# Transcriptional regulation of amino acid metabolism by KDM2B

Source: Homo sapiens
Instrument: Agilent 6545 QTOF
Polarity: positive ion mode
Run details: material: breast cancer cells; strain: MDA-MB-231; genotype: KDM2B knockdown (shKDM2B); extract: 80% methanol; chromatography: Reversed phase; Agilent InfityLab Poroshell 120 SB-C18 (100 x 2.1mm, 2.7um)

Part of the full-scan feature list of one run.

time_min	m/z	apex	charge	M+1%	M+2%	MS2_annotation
1.10	365.275	2.9e6	1	20	-
1.10	218.186	2.7e6	1	8	-
1.10	168.147	1.9e6	-	-	-
1.10	160.180	1.6e6	-	-	-
1.10	193.131	1.6e6	1	11	-
1.11	164.930	7.8e7	-	-	-
1.11	142.948	7.4e7	-	-	-
1.11	232.917	2.1e7	-	-	-
1.11	278.923	1.2e7	-	-	-
1.11	262.907	1.2e7	-	-	-
1.11	290.876	1.0e7	-	-	-
1.11	352.876	1.0e7	-	-	-
1.11	180.904	7.6e6	-	-	-
1.11	330.894	5.8e6	-	-	-
1.11	89.108	5.8e6	-	-	-
1.11	120.966	5.0e6	-	-	-
1.11	251.160	4.3e6	1	14	-
1.11	210.935	4.2e6	-	-	-
1.11	292.873	3.4e6	-	-	-
1.11	248.891	2.4e6	-	-	-
1.11	286.907	1.7e6	-	-	-
1.11	186.912	1.7e6	-	-	-
1.12	216.922	2.4e7	1	2	33
1.12	222.888	1.6e7	-	-	-
1.12	268.894	8.8e6	-	-	-
1.12	342.847	6.5e6	-	-	-
1.12	320.865	5.3e6	-	-	-
1.12	224.885	4.8e6	-	-	-
1.12	348.834	3.5e6	-	-	-
1.12	276.878	3.3e6	-	-	-
1.12	406.793	2.4e6	-	-	-
1.12	350.831	2.2e6	-	-	-
1.12	408.790	2.2e6	-	-	-
1.12	482.743	1.5e6	-	-	-
1.16	274.791	2.8e6	-	-	-
1.17	206.894	2.9e7	1	1	61
1.17	216.923	2.6e7	1	2	31
1.17	90.977	2.5e7	-	-	-
1.17	264.852	1.7e7	-	-	-
1.17	266.849	1.6e7	-	-	-
1.17	96.922	1.5e7	-	-	-
1.17	324.807	1.2e7	-	-	-
1.17	148.935	9.6e6	-	-	-
1.17	322.811	9.0e6	-	-	-
1.17	382.765	8.4e6	-	-	-
1.17	326.804	5.6e6	-	-	-
1.17	440.726	5.5e6	-	-	-
1.17	380.769	5.5e6	-	-	-
1.17	384.764	5.4e6	-	-	-
1.17	442.722	5.1e6	-	-	-
1.17	98.919	4.7e6	-	-	-
1.17	498.684	3.6e6	-	-	-
1.17	500.681	3.6e6	-	-	-
1.17	232.896	3.3e6	-	-	-
1.17	150.932	3.2e6	-	-	-
1.17	438.727	3.1e6	-	-	-
1.17	210.887	3.0e6	-	-	-
1.17	112.896	2.5e6	-	-	-
1.17	558.640	2.4e6	-	-	-
1.17	556.642	2.2e6	-	-	-
1.17	452.752	2.0e6	-	-	-
1.17	394.793	1.9e6	-	-	-
1.17	154.880	1.8e6	-	-	-
1.17	560.637	1.7e6	-	-	-
1.17	616.598	1.7e6	-	-	-
1.17	502.677	1.6e6	-	-	-
1.17	408.790	1.5e6	-	-	-
1.17	614.602	1.5e6	-	-	-
1.19	80.948	6.9e7	-	-	-
1.19	206.055	5.7e7	1	5	-
1.19	256.820	3.3e7	-	-	-
1.19	82.945	2.8e7	-	-	-
1.19	138.906	2.6e7	-	-	-
1.19	254.824	2.5e7	-	-	-
1.19	140.903	1.8e7	-	-	-
1.19	196.865	1.7e7	-	-	-
1.19	198.862	1.7e7	-	-	-
1.19	314.779	1.6e7	-	-	-
1.19	280.091	1.2e7	1	7	-
1.19	280.847	1.0e7	-	-	-
1.19	312.782	9.9e6	-	-	-
1.19	374.735	8.9e6	-	-	-
1.19	282.844	6.6e6	-	-	-
1.19	200.859	5.2e6	-	-	-
1.19	272.794	5.1e6	-	-	-
1.19	338.805	4.8e6	-	-	-
1.19	340.803	4.3e6	-	-	-
1.19	456.720	4.1e6	-	-	-
1.19	270.797	4.0e6	-	-	-
1.19	264.013	3.9e6	-	-	-
1.19	398.760	3.4e6	-	-	-
1.19	330.753	3.3e6	-	-	-
1.19	428.699	3.2e6	-	-	-
1.19	228.036	3.1e6	-	-	-
1.19	396.764	3.1e6	-	-	-
1.19	388.711	2.9e6	-	-	-
1.19	458.717	2.8e6	-	-	-
1.19	214.836	2.7e6	-	-	-
1.19	514.678	2.7e6	-	-	-
1.19	454.723	2.6e6	-	-	-
1.19	222.029	2.5e6	-	-	-
1.19	212.839	2.3e6	-	-	-
1.19	285.995	2.1e6	-	-	-
1.19	516.676	2.0e6	-	-	-
1.19	328.756	1.8e6	-	-	-
1.19	446.670	1.8e6	-	-	-
1.19	296.821	1.7e6	-	-	-
1.19	238.862	1.6e6	-	-	-
1.19	572.638	1.6e6	-	-	-
1.19	400.758	1.6e6	-	-	-
1.20	169.058	3.7e7	-	-	-	C5H10N2O3 [M+Na]+
1.20	188.176	2.3e7	1	9	-
1.20	219.026	1.3e7	1	6	7
1.20	372.737	1.2e7	-	-	-
1.20	175.119	1.2e7	1	7	-	Arginine, C6H14N4O2 [M+H]+
1.20	430.697	8.2e6	-	-	-
1.20	432.694	7.2e6	-	-	-
1.20	370.741	6.0e6	-	-	-
1.20	260.862	5.7e6	-	-	-
1.20	318.820	5.3e6	-	-	-
1.20	490.652	4.8e6	-	-	-
1.20	488.656	4.1e6	-	-	-
1.20	248.998	3.5e6	-	-	-
1.20	548.611	3.2e6	-	-	-
1.20	492.648	3.0e6	-	-	-
1.20	112.037	2.7e6	-	-	-
1.20	606.570	2.7e6	-	-	-
1.20	436.734	2.5e6	-	-	-
1.20	157.170	2.4e6	-	-	-
1.20	550.607	2.3e6	-	-	-
1.20	390.709	2.3e6	-	-	-
1.20	546.614	2.2e6	-	-	-
1.20	608.567	2.1e6	-	-	-
1.20	156.077	2.1e6	-	-	-
1.20	152.032	2.1e6	-	-	-
1.20	448.668	1.9e6	-	-	-
1.20	782.439	1.9e6	-	-	-
1.20	378.776	1.8e6	-	-	-
1.20	306.957	1.8e6	-	-	-
1.20	780.446	1.7e6	-	-	-
1.20	604.572	1.7e6	-	-	-
1.20	784.437	1.5e6	-	-	-
1.20	486.657	1.5e6	-	-	-
1.20	364.916	1.5e6	-	-	-
1.21	184.073	1.3e8	1	6	-	C5H15NO4P+
1.21	104.107	1.2e8	1	5	-
1.21	203.052	9.0e7	1	7	1
1.21	147.076	7.8e7	-	-	-	C5H10N2O3 [M+H]+
1.21	130.050	3.5e7	-	-	-
1.21	191.040	1.2e7	-	-	-
1.21	90.055	7.7e6	-	-	-
1.21	143.988	6.2e6	-	-	-
1.21	142.047	5.8e6	-	-	-
1.21	271.964	3.6e6	-	-	-
1.21	318.969	3.4e6	1	9	71
1.21	164.029	3.1e6	-	-	-
1.21	376.927	2.1e6	-	-	-
1.21	378.925	1.6e6	-	-	-
1.21	145.985	1.6e6	-	-	-
1.22	258.109	3.4e7	1	8	-	C8H21NO6P+
1.22	261.011	4.9e6	1	9	35
1.22	214.005	2.9e6	-	-	-
1.22	249.982	2.7e6	-	-	-
1.22	342.847	2.6e6	-	-	-
1.22	310.998	2.5e6	-	-	-
1.22	140.037	1.8e6	-	-	-
1.22	289.017	1.6e6	-	-	-
1.22	304.032	1.6e6	-	-	-
1.23	98.984	1.3e8	-	-	-
1.23	137.071	1.2e8	1	8	-
1.23	162.112	6.8e7	1	8	-	C7H16NO3+
1.23	148.060	6.3e7	1	6	-
1.23	120.966	2.4e7	-	-	-
1.23	170.042	2.2e7	1	6	1
1.23	262.907	1.5e7	-	-	-
1.23	120.066	1.5e7	1	4	-
1.23	192.024	1.1e7	1	6	-
1.23	323.010	9.3e6	1	7	-
1.23	102.055	4.9e6	-	-	-
1.23	311.982	4.7e6	1	6	-
1.23	320.865	4.5e6	-	-	-
1.23	383.115	3.9e6	1	13	-
1.23	333.964	3.3e6	-	-	-
1.23	126.022	3.0e6	-	-	-	C2H7NO3S [M+H]+
1.23	380.969	2.5e6	-	-	-
1.23	431.941	1.9e6	-	-	-
1.23	326.014	1.9e6	-	-	-
1.23	284.888	1.8e6	-	-	-
1.23	322.862	1.6e6	-	-	-
1.24	118.086	2.3e7	1	6	-
1.24	240.924	5.3e6	-	-	-
1.24	198.097	5.1e6	1	6	-
1.24	309.128	4.6e6	-	-	-
1.24	290.000	4.5e6	1	6	-
1.24	382.865	4.4e6	-	-	-
1.24	131.010	3.8e6	-	-	-
1.24	260.197	2.8e6	1	13	-
1.24	409.959	1.9e6	-	-	-
1.24	360.882	1.8e6	-	-	-
1.24	278.880	1.8e6	-	-	-
1.24	85.029	1.5e6	-	-	-
1.25	114.066	2.6e7	-	-	-
1.25	227.125	4.6e6	-	-	-	C8H15N6O2+
1.25	136.048	1.8e6	-	-	-
1.25	180.086	1.5e6	-	-	-	C6H14NO5+
1.26	265.111	1.5e7	1	13	4	C12H17N4OS+
1.26	245.135	2.6e6	-	-	-
1.26	249.155	1.9e6	-	-	-
1.27	129.066	4.2e6	-	-	-
1.29	132.077	4.3e8	1	5	-	C4H10N3O2+
1.29	146.117	1.2e7	-	-	-
1.29	263.145	1.1e7	1	8	-	C8H19N6O4+
1.29	154.058	5.4e6	1	6	-
1.30	310.113	2.0e6	1	17	-
1.31	116.071	4.8e8	1	6	-
1.32	138.052	1.9e7	1	5	-
1.32	244.079	2.6e6	-	-	-
1.32	162.076	2.4e6	-	-	-
1.32	231.133	1.9e6	1	12	-
1.33	179.048	5.2e6	-	-	-	Cys-gly, C5H10N2O3S [M+H]+
1.33	160.034	2.5e6	-	-	-
1.33	201.030	2.2e6	1	7	-
1.33	185.042	1.7e6	-	-	-
1.33	161.092	1.6e6	-	-	-
1.35	90.977	2.7e6	-	-	-
1.36	134.027	7.2e6	-	-	-
1.36	652.052	4.4e6	1	18	4
1.36	335.094	3.8e6	1	12	-
1.36	674.034	2.8e6	1	18	6
1.38	630.070	3.7e6	1	22	5
1.38	406.131	1.6e6	1	16	-
1.39	145.049	5.8e6	-	-	-	C6H9O4+
1.39	296.046	3.4e6	1	11	37
1.39	246.090	1.6e6	1	9	-
1.40	472.000	8.1e6	1	10	2
1.40	324.059	5.1e6	-	-	-
1.40	146.081	3.5e6	-	-	-	C6H12NO3+
1.40	568.183	2.9e6	1	21	6
1.40	346.040	2.4e6	-	-	-
1.40	493.983	2.4e6	-	-	-
1.40	127.039	2.1e6	-	-	-
1.41	428.036	3.2e7	1	11	2
1.41	450.018	2.1e7	1	11	3	Adenosine 5'-diphosphate, C10H15N5O10P2 [M+Na]+
1.41	131.118	1.9e7	-	-	-	N-acetylputrescine, C6H14N2O [M+H]+
1.41	118.086	1.7e7	1	6	-
1.41	193.064	7.2e6	-	-	-
1.41	198.089	4.0e6	-	-	-	C8H17KNO2+
1.41	114.091	3.3e6	-	-	-
1.41	128.070	3.2e6	-	-	-
1.41	194.048	3.2e6	-	-	-	C6H12NO4S+
1.41	185.128	3.1e6	2	20	-
1.41	101.060	3.1e6	-	-	-
1.41	175.108	3.0e6	-	-	-
1.41	100.076	2.2e6	-	-	-
1.41	277.102	2.1e6	-	-	-
1.41	369.249	2.0e6	1	19	-
1.41	577.966	1.9e6	1	14	-
1.42	278.123	3.1e6	1	12	-
1.42	529.985	2.8e6	1	12	3
1.42	508.002	2.6e6	1	13	-
1.42	229.118	1.8e6	1	11	-
1.43	444.030	3.1e6	1	11	3
1.43	466.013	2.6e6	1	12	-
1.44	157.011	2.0e7	1	4	-
1.44	178.992	7.6e6	-	-	-
1.44	160.133	5.7e6	1	8	-	C8H18NO2+
1.44	347.025	3.0e6	1	11	-
1.44	325.042	3.0e6	1	11	-
1.44	200.974	1.9e6	1	5	-
1.46	167.093	3.6e6	1	7	-
1.46	242.641	3.4e6	2	24	-
1.47	141.066	2.8e6	-	-	-
1.48	170.042	6.4e6	-	-	-
1.48	148.060	5.4e6	1	5	-
1.49	192.032	5.1e6	-	-	-	C6H10NO4S+
1.49	207.043	2.4e6	-	-	-	C6H11N2O4S+
1.49	229.025	1.7e6	-	-	-
1.53	162.076	9.7e6	-	-	-	Glutamic acid gamma methyl ester, C6H11NO4 [M+H]+
1.53	361.182	1.6e6	1	11	-	C13H25N6O6+
1.54	392.034	3.6e6	1	9	-
1.55	118.086	3.6e8	1	5	-
1.55	204.123	1.1e8	1	10	1	C9H18NO4+
1.55	348.070	4.9e7	1	10	2
1.55	370.051	1.2e7	1	11	2
1.55	140.068	1.1e7	1	5	-
1.56	203.139	1.8e6	-	-	-
1.57	136.062	6.5e6	1	6	-
1.58	338.101	1.2e7	1	11	4
1.58	360.082	2.8e6	-	-	-
1.59	189.087	4.9e6	1	8	-
1.59	211.068	3.0e6	1	8	-	C7H12N2O4 [M+Na]+
1.61	364.065	3.5e6	1	9	-
1.62	686.098	4.2e6	1	26	-
1.62	352.054	2.6e6	-	-	-
1.62	134.117	2.4e6	-	-	-
1.62	168.065	2.2e6	-	-	-	C8H10NO3+
1.62	112.051	1.7e6	-	-	-
1.63	664.116	3.4e7	1	24	6
1.63	330.072	2.4e7	1	10	4
1.63	332.561	1.1e7	2	24	-
1.64	637.156	7.0e6	-	-	-
1.64	971.197	5.8e6	1	37	14
1.65	179.048	4.6e6	-	-	-
1.65	306.130	2.5e6	-	-	-
1.66	308.091	9.5e8	1	11	4
1.66	615.174	6.1e7	1	26	9
1.66	233.058	1.9e6	-	-	-	C8H13N2O4S+
1.67	123.055	1.3e7	1	5	1	C6H6N2O [M+H]+
1.67	290.080	6.6e6	-	-	-
1.67	922.256	4.2e6	1	46	24
1.67	340.080	3.3e6	1	10	-
1.67	276.119	2.9e6	1	10	-	C10H18N3O6+
1.67	324.086	1.6e6	1	13	-
1.69	280.138	1.4e7	1	11	-	C11H22NO7+
1.69	262.128	1.8e6	1	10	-	C11H20NO6+
1.69	638.160	1.5e6	-	-	-
1.70	102.128	2.0e7	1	7	-	C6H16N+
1.70	176.055	3.9e6	1	8	-
1.72	150.058	1.6e8	1	5	4
1.72	133.032	2.2e7	1	5	-	C5H9O2S+
1.72	166.053	1.4e7	-	-	-	Methionine sulfoxide, C5H11NO3S [M+H]+
1.72	104.053	6.3e6	-	-	-
1.72	205.064	2.3e6	-	-	-
1.72	81.017	1.8e6	-	-	-
1.73	170.096	3.1e6	-	-	-
1.73	172.040	3.1e6	-	-	-
1.74	219.097	3.5e6	1	9	-	C8H15N2O5+
1.75	171.149	4.5e6	-	-	-	C9H19N2O+
1.77	148.043	1.7e7	1	6	-	C5H10NO2S+
1.78	508.002	1.9e6	1	13	-
1.79	215.016	1.2e7	1	7	1
1.80	210.060	2.7e7	1	7	1	Citric acid, C6H8O7 [M+NH4]+
1.80	193.034	2.6e6	-	-	-	Citric acid, C6H8O7 [M+H]+
1.80	129.018	2.3e6	-	-	-
1.81	249.090	2.7e6	-	-	-
1.87	170.081	6.3e7	-	-	-
1.87	470.143	1.8e7	1	18	3
1.87	152.070	3.2e6	1	7	-
1.87	492.124	1.6e6	1	17	3
1.91	174.160	5.8e6	-	-	-
1.91	156.076	2.2e6	-	-	-	C6H10N3O2+
1.92	274.091	2.8e6	1	12	1	C11H16NO7+
1.93	123.055	3.8e7	1	7	-
1.95	152.032	2.3e7	1	5	1
1.95	84.045	1.3e7	1	6	-
1.95	281.074	1.1e7	1	11	2
1.95	203.102	2.5e6	-	-	-
1.96	130.050	2.6e8	1	5	1
1.96	259.092	3.5e7	1	12	1	C10H15N2O6+
1.96	147.076	1.8e6	-	-	-
1.99	312.067	1.8e6	1	8	-
2.00	424.102	6.3e6	1	15	-
2.01	162.076	2.4e6	-	-	-	C6H12NO4+
2.07	118.123	1.9e6	-	-	-
2.08	307.083	1.3e8	2	27	-
2.08	613.160	4.3e7	1	25	9
2.08	190.071	2.9e7	1	8	-	N-acetyl-dl-glutamic acid, C7H11NO5 [M+H]+
2.08	308.081	9.8e6	2	24	-
2.08	212.053	7.4e6	1	7	-
2.08	230.186	6.3e6	1	12	1
2.08	235.128	4.0e6	1	9	-
2.08	401.116	3.5e6	1	16	3
2.08	172.060	2.5e6	-	-	-
2.08	635.140	2.2e6	1	28	10
2.09	219.133	1.3e7	1	10	1	C9H19N2O4+
2.09	408.197	1.5e6	1	16	-
2.12	113.035	4.3e6	-	-	-
2.12	245.077	3.6e6	1	10	-
2.13	210.043	2.2e6	1	5	-
2.16	322.076	9.7e6	1	11	2	C11H16NO10+
2.17	260.196	1.9e6	1	12	-	C12H26N3O3+
2.20	320.090	4.3e6	1	11	-
2.20	503.150	2.1e6	1	20	5
2.22	182.081	2.6e8	1	10	-
2.22	165.055	2.7e7	1	10	-
2.22	136.075	2.3e7	1	9	-	C8H10NO+
2.22	363.154	1.2e7	1	18	3	C18H23N2O6+
2.22	204.063	8.6e6	1	9	-
2.22	123.044	8.4e6	1	7	-
2.22	119.049	3.9e6	-	-	-
2.22	147.044	3.4e6	1	11	-	C9H7O2+
2.22	91.055	2.6e6	1	9	-
2.22	95.049	2.2e6	-	-	-
2.25	344.133	2.1e6	1	18	3
2.27	296.073	3.6e6	1	10	8
2.33	385.129	1.0e7	1	14	4	S-adenosylhomocysteine, C14H20N6O5S [M+H]+
2.33	322.107	9.6e6	1	11	4
2.33	193.068	5.2e6	2	15	-
2.33	338.101	4.1e6	1	12	4	C11H20N3O7S+
2.34	388.109	5.0e6	2	31	-
2.34	156.138	2.1e6	1	12	-
2.35	132.066	3.7e6	-	-	-
2.47	132.102	5.7e8	1	6	-
2.47	154.084	5.6e6	1	7	-
2.48	86.097	9.5e7	1	7	-
2.48	263.196	5.3e6	1	13	-	C12H27N2O4+
2.55	218.138	1.7e7	1	12	-
2.61	198.087	4.4e6	-	-	-	C8H12N3O3+
2.64	132.102	6.6e8	1	6	-	C6H14NO2+
2.64	86.097	6.9e7	1	7	-
